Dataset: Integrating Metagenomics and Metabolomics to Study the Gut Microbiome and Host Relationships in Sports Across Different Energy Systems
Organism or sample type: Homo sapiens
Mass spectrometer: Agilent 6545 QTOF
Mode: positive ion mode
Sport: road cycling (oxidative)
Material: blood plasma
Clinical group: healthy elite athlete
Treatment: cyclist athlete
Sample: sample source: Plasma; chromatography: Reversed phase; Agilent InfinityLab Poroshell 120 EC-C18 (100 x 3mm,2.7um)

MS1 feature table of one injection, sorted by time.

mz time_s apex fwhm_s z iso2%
488.270 320 5.0e3 4 - -
121.072 320 1.3e3 145 - -
601.267 322 3.6e3 6 1 -
100.957 322 1.3e3 11 - -
67.999 322 1.2e3 7 - -
114.055 324 1.3e3 4 - -
122.054 327 1.4e3 36 - -
227.128 328 2.2e3 3 - -
106.943 328 1.6e3 12 - -
532.297 331 5.1e3 4 - -
300.147 332 4.3e3 4 - -
285.124 332 3.2e3 4 - -
584.262 332 2.4e3 4 - -
222.113 332 1.8e3 9 - -
293.139 332 1.6e3 5 - -
583.255 332 1.5e3 4 - -
118.097 333 1.2e3 17 - -
206.917 335 1.2e3 6 - -
116.974 339 1.1e3 12 - -
576.323 340 6.3e3 5 1 -
67.998 342 1.6e3 16 - -
97.953 344 1.5e3 17 - -
165.055 346 1.3e3 32 - -
620.348 349 5.1e3 4 1 -
156.974 351 1.4e3 14 - -
286.202 355 3.4e3 4 - -
102.947 355 1.3e3 17 - -
664.377 357 1.5e3 4 - -
310.202 358 2.8e3 7 1 -
75.974 358 1.3e3 17 - -
221.190 359 1.2e3 5 - -
102.091 360 1.3e3 10 - -
133.065 360 1.2e3 6 - -
88.951 360 1.1e3 14 - -
97.008 361 1.6e3 12 - -
708.403 365 1.3e3 4 - -
90.903 365 1.1e3 15 - -
593.332 368 1.0e3 4 - -
93.070 369 1.1e3 6 - -
156.974 370 1.3e3 6 - -
130.065 372 6.6e3 5 - -
118.098 372 1.1e3 20 - -
615.243 373 2.0e3 3 - -
112.100 374 1.4e3 10 - -
121.064 379 4.7e3 5 1 -
327.196 379 4.2e3 4 - -
570.307 379 2.1e3 4 - -
345.207 379 2.0e3 4 - -
269.190 379 1.9e3 3 - -
251.128 379 1.6e3 5 - -
117.935 379 1.3e3 12 - -
207.174 379 1.3e3 7 - -
147.117 379 1.1e3 7 - -
255.211 380 2.9e3 5 - -
361.201 382 6.5e3 3 1 -
310.201 385 3.5e3 5 - -
118.942 387 1.2e3 8 - -
332.244 388 4.8e3 4 - -
464.219 388 1.7e3 3 - -
151.075 392 5.8e3 4 - -
225.132 394 1.5e3 12 - -
109.101 394 1.1e3 11 - -
312.217 395 1.6e3 4 - -
102.013 398 1.6e3 13 - -
223.152 399 1.1e3 10 - -
302.233 401 5.3e3 4 1 -
221.190 401 3.8e3 6 1 -
330.228 401 1.5e3 3 - -
140.069 402 1.0e3 10 - -
99.958 403 1.1e3 47 - -
312.218 404 3.0e3 4 - -
302.233 408 1.6e3 3 - -
157.050 409 3.3e3 4 - -
299.110 409 2.1e3 5 - -
118.098 410 1.3e3 20 - -
116.973 413 1.2e3 26 - -
156.974 413 1.1e3 9 - -
77.941 414 1.1e3 15 - -
119.087 415 1.5e3 20 - -
102.947 416 1.2e3 18 - -
145.101 418 1.3e3 7 - -
209.154 418 1.2e3 5 - -
121.101 418 1.1e3 32 - -
253.195 419 6.4e3 4 - -
464.120 419 2.9e3 4 1 43
505.147 419 1.8e3 4 1 -
343.136 419 1.7e3 5 - -
489.174 419 1.5e3 4 - -
423.092 419 1.3e3 3 - -
233.111 419 1.1e3 7 - -
97.008 421 1.2e3 7 - -
109.102 425 2.4e3 5 - -
128.951 425 1.4e3 23 - -
225.131 425 1.3e3 15 - -
206.916 427 1.3e3 10 - -
226.181 430 4.6e3 3 - -
198.186 430 4.4e3 5 - -
86.938 430 1.1e3 8 - -
95.086 430 1.1e3 12 - -
208.171 430 1.1e3 5 - -
151.075 431 3.8e3 4 - -
123.081 431 1.3e3 6 - -
255.159 435 2.5e3 4 - -
294.168 435 2.1e3 4 - -
163.148 435 1.4e3 5 - -
96.938 435 1.1e3 5 - -
283.242 436 4.1e3 4 - -
347.222 437 4.9e3 4 - -
118.098 438 1.2e3 22 - -
120.024 438 1.1e3 7 - -
106.942 440 2.2e3 4 - -
105.034 441 2.1e3 7 - -
77.039 441 1.8e3 17 - -
358.259 442 2.5e3 7 - -
414.300 442 2.0e3 4 - -
161.096 442 1.4e3 5 - -
415.304 442 1.3e3 5 - -
122.054 444 1.3e3 9 - -
90.903 444 1.1e3 16 - -
777.693 445 2.0e3 4 - -
246.152 448 1.6e3 7 - -
414.301 450 2.2e3 6 - -
512.268 451 2.9e3 5 1 -
715.833 451 1.6e3 12 - -
715.391 452 1.8e3 4 3 -
663.762 452 1.2e3 9 - -
947.940 453 7.1e3 12 1 -
919.783 453 4.4e3 9 - -
947.797 453 4.3e3 8 1 -
919.636 453 3.8e3 8 - -
804.686 453 2.6e3 10 2 -
664.063 453 2.5e3 16 - -
830.326 453 2.2e3 10 - -
664.164 453 2.1e3 10 - -
715.609 453 1.9e3 9 3 -
664.262 453 1.7e3 6 - -
1072.575 453 1.6e3 5 3 -
947.654 453 1.5e3 4 2 -
1073.424 453 1.5e3 6 - -
948.282 453 1.4e3 9 - -
737.681 453 1.2e3 4 - -
737.623 454 6.2e3 10 3 -
737.512 454 5.3e3 11 3 -
948.509 454 4.3e3 11 - -
919.496 454 3.7e3 9 1 -
948.652 454 3.5e3 8 - -
257.227 454 3.0e3 4 - -
663.963 454 2.5e3 9 - -
1073.411 454 1.6e3 9 - -
920.355 454 1.5e3 12 - -
829.759 454 1.5e3 6 - -
948.147 454 1.2e3 9 - -
829.447 455 4.3e3 14 1 -
919.926 455 4.0e3 14 - -
830.199 455 3.4e3 12 - -
804.811 455 2.8e3 12 2 -
829.322 455 1.6e3 14 - -
948.368 456 5.9e3 13 - -
568.244 456 4.4e3 4 - -
299.139 456 4.1e3 4 - -
737.398 456 3.8e3 9 3 -
285.124 456 3.6e3 4 - -
805.062 456 3.3e3 9 - -
584.263 456 3.1e3 4 - -
920.212 456 2.4e3 12 - -
583.257 456 2.2e3 3 - -
663.862 456 1.9e3 9 2 -
638.181 456 1.9e3 4 - -
1072.743 456 1.9e3 11 3 -
715.615 456 1.8e3 8 3 -
639.188 456 1.8e3 4 - -
715.501 456 1.6e3 10 - -
637.174 456 1.3e3 4 - -
587.361 456 1.2e3 4 - -
119.049 456 1.1e3 11 - -
920.068 457 3.8e3 10 - -
804.937 457 3.6e3 13 2 -
219.175 457 1.4e3 4 - -
119.088 458 1.1e3 21 - -
251.128 459 3.9e3 4 1 -
207.175 460 2.1e3 33 - -
466.318 461 3.7e3 6 - -
412.286 461 3.6e3 3 - -
430.295 461 3.3e3 4 - -
210.186 463 1.9e3 4 - -
266.248 463 1.7e3 6 - -
737.405 464 1.6e3 4 - -
738.078 464 1.2e3 7 - -
177.127 468 5.4e3 4 - -
585.271 469 6.2e3 4 1 -
149.023 469 3.1e3 6 - -
830.201 469 1.7e3 16 - -
96.938 469 1.2e3 27 - -
89.940 470 2.6e3 17 - -
198.185 472 5.6e3 5 - -
275.201 473 5.9e3 5 - -
233.190 473 5.8e3 5 - -
257.175 473 3.7e3 4 - -
360.275 474 2.4e3 4 - -
249.221 474 2.2e3 9 - -
165.055 474 1.3e3 9 - -
80.993 474 1.1e3 5 - -
107.049 479 7.1e3 6 - -
334.123 479 4.8e3 5 - -
318.079 479 3.6e3 5 1 -
261.080 479 2.4e3 5 - -
147.081 479 1.7e3 6 - -
107.060 479 1.1e3 6 - -
295.063 480 3.6e3 6 - -
384.275 480 3.1e3 3 - -
106.992 480 2.4e3 11 - -
205.123 480 1.4e3 5 - -
163.111 480 1.3e3 7 - -
223.134 482 3.8e3 4 - -
512.335 482 2.2e3 10 - -
211.170 482 2.0e3 11 - -
84.937 482 1.2e3 8 - -
109.101 483 3.3e3 11 - -
107.086 483 1.3e3 12 - -
211.168 484 2.3e3 11 - -
95.086 484 2.2e3 8 - -
228.196 484 1.9e3 9 - -
173.096 484 1.8e3 6 - -
119.089 484 1.3e3 18 - -
250.178 485 4.4e3 11 1 -
193.159 485 1.6e3 14 - -
175.148 485 1.5e3 11 - -
123.117 485 1.2e3 13 - -
340.249 487 4.4e3 4 - -
105.070 487 1.2e3 17 - -
737.733 487 1.1e3 13 - -
140.068 487 1.1e3 16 - -
617.261 488 1.2e3 4 - -
195.102 490 1.6e3 4 - -
968.005 490 1.1e3 7 - -
279.093 491 6.0e3 6 1 -
225.043 491 3.4e3 5 - -
223.064 491 2.3e3 6 - -
737.629 491 1.3e3 5 - -
97.953 492 1.5e3 13 - -
262.217 493 2.1e3 4 - -
108.914 493 1.1e3 6 - -
77.039 494 4.8e3 5 - -
340.249 494 2.6e3 7 - -
330.264 496 2.0e3 6 1 -
225.131 496 1.1e3 18 - -
225.196 497 3.9e3 4 - -
601.266 498 2.1e3 3 - -
116.973 498 1.5e3 17 - -
289.216 500 4.3e3 4 - -
416.317 500 2.0e3 5 - -
288.291 500 1.8e3 10 - -
251.184 501 1.5e3 6 - -
718.277 501 1.3e3 7 2 -
737.740 501 1.2e3 5 - -
617.259 502 1.2e3 3 - -
102.013 504 1.1e3 28 - -
271.275 505 1.5e3 6 - -
99.958 505 1.4e3 64 - -
305.048 506 3.9e3 4 - -
321.092 506 2.6e3 6 - -
149.060 506 2.0e3 9 - -
163.113 506 1.2e3 3 - -
249.222 507 3.6e3 13 - -
233.117 507 3.0e3 6 - -
107.049 507 2.7e3 11 - -
89.940 507 2.3e3 10 - -
273.110 507 1.7e3 6 - -
121.101 507 1.2e3 10 - -
117.935 508 1.6e3 8 - -
118.098 508 1.1e3 33 - -
387.253 509 1.9e3 4 - -
285.291 510 1.3e3 5 - -
165.055 511 1.1e3 17 - -
342.264 512 7.2e3 4 1 -
365.278 512 3.4e3 4 - -
981.726 512 2.1e3 12 - -
357.279 512 1.3e3 4 - -
981.950 513 2.2e3 14 - -
1079.559 513 2.1e3 6 - -
981.505 513 1.7e3 13 3 -
1079.303 513 1.7e3 6 2 -
1079.427 513 1.5e3 6 - -
883.650 513 1.4e3 6 - -
982.059 513 1.4e3 16 - -
99.957 513 1.1e3 7 - -
301.285 514 3.9e3 4 - -
981.615 514 2.7e3 12 - -
959.829 514 1.5e3 3 - -
1079.680 514 1.5e3 6 - -
1063.674 514 1.3e3 6 - -
887.558 515 2.4e3 6 - -
887.452 515 1.6e3 7 2 -
985.947 516 7.0e3 9 3 -
986.392 516 6.1e3 7 - -
971.830 516 5.1e3 9 - -
985.837 516 4.8e3 8 3 -
972.053 516 4.3e3 8 - -
972.162 516 3.3e3 5 - -
971.940 516 3.1e3 10 - -
1093.488 516 2.1e3 7 - -
887.350 516 2.1e3 8 - -
986.460 516 1.6e3 6 - -
109.101 516 1.3e3 7 - -
1093.054 517 6.7e3 9 2 -
1093.808 517 6.1e3 5 - -
972.275 517 2.2e3 9 - -
1093.246 517 2.0e3 7 - -
972.384 517 1.9e3 10 - -
887.650 517 1.8e3 9 - -
986.433 517 1.6e3 7 - -
986.225 517 1.2e3 11 2 -
882.053 518 7.2e3 8 - -
881.852 518 5.9e3 10 - -
979.390 518 5.9e3 10 2 -
882.153 518 5.6e3 9 - -
881.753 518 5.1e3 8 2 -
1092.927 518 4.8e3 10 1 -
980.223 518 4.6e3 7 - -
471.270 518 3.6e3 4 - -
881.651 518 3.2e3 9 - -
985.720 518 3.2e3 8 - -
386.291 518 2.9e3 4 - -
882.455 518 2.6e3 7 - -
1089.430 518 2.5e3 13 - -
887.753 518 2.5e3 8 - -
985.604 518 2.3e3 12 - -
1093.360 518 2.2e3 10 - -
881.554 518 1.9e3 8 - -
982.278 518 1.8e3 11 - -
1080.548 518 1.6e3 11 - -
983.827 518 1.5e3 7 3 -
985.494 518 1.5e3 5 - -
882.003 518 1.4e3 10 - -
986.112 518 1.2e3 8 - -
882.305 518 1.2e3 5 - -
981.274 518 1.2e3 5 - -
1093.866 518 1.1e3 8 - -
986.671 518 1.0e3 7 - -
881.954 519 7.1e3 8 - -
1086.609 519 5.7e3 7 - -
979.781 519 5.4e3 8 - -
81.938 519 4.5e3 25 - -
585.270 519 3.7e3 4 - -
971.719 519 3.2e3 8 - -
982.390 519 2.9e3 12 - -
1000.390 519 2.6e3 5 - -
416.214 519 2.6e3 10 1 -
290.269 519 2.5e3 3 - -
702.341 519 2.2e3 9 1 -
979.277 519 2.1e3 6 - -
984.251 519 1.9e3 6 - -
982.166 519 1.9e3 4 3 -
1000.727 519 1.8e3 12 - -
984.001 519 1.8e3 6 2 -
1050.160 519 1.7e3 11 - -
1050.286 519 1.7e3 13 - -
980.555 519 1.7e3 5 2 -
1014.392 519 1.4e3 6 - -
1092.971 519 1.4e3 5 - -
980.960 519 1.4e3 7 - -
1093.112 519 1.4e3 9 - -
1021.774 519 1.3e3 5 - -
963.606 519 1.3e3 8 - -
1050.538 519 1.3e3 10 - -
982.727 519 1.2e3 10 - -
1090.808 519 1.1e3 18 2 -
980.000 520 5.5e3 9 2 -
633.254 520 4.0e3 4 - -
869.048 520 3.6e3 8 2 -
869.246 520 3.1e3 7 - -
1089.049 520 3.1e3 10 - -
1086.991 520 3.0e3 3 - -
868.948 520 3.0e3 6 - -
980.448 520 2.5e3 7 - -
1092.671 520 2.3e3 9 - -
971.490 520 2.2e3 9 2 -
965.996 520 2.2e3 10 - -
1000.510 520 2.1e3 10 - -
1000.619 520 2.0e3 9 - -
288.156 520 1.9e3 13 - -
1084.055 520 1.8e3 4 - -
1084.179 520 1.6e3 8 - -
968.047 520 1.6e3 7 - -
981.394 520 1.5e3 13 - -
1087.319 520 1.5e3 6 - -
966.221 520 1.4e3 4 - -
968.169 520 1.4e3 5 3 -
1049.909 520 1.3e3 7 2 -
983.882 520 1.2e3 7 2 -
983.949 520 1.2e3 9 3 -
1090.928 520 1.2e3 16 - -
643.793 520 1.1e3 8 - -
1095.921 520 1.1e3 8 - -
1048.037 520 1.1e3 7 - -
988.390 520 1.0e3 9 - -
882.355 521 4.0e3 8 - -
965.163 521 3.9e3 9 2 -
1092.798 521 3.6e3 8 - -
869.148 521 3.5e3 8 - -
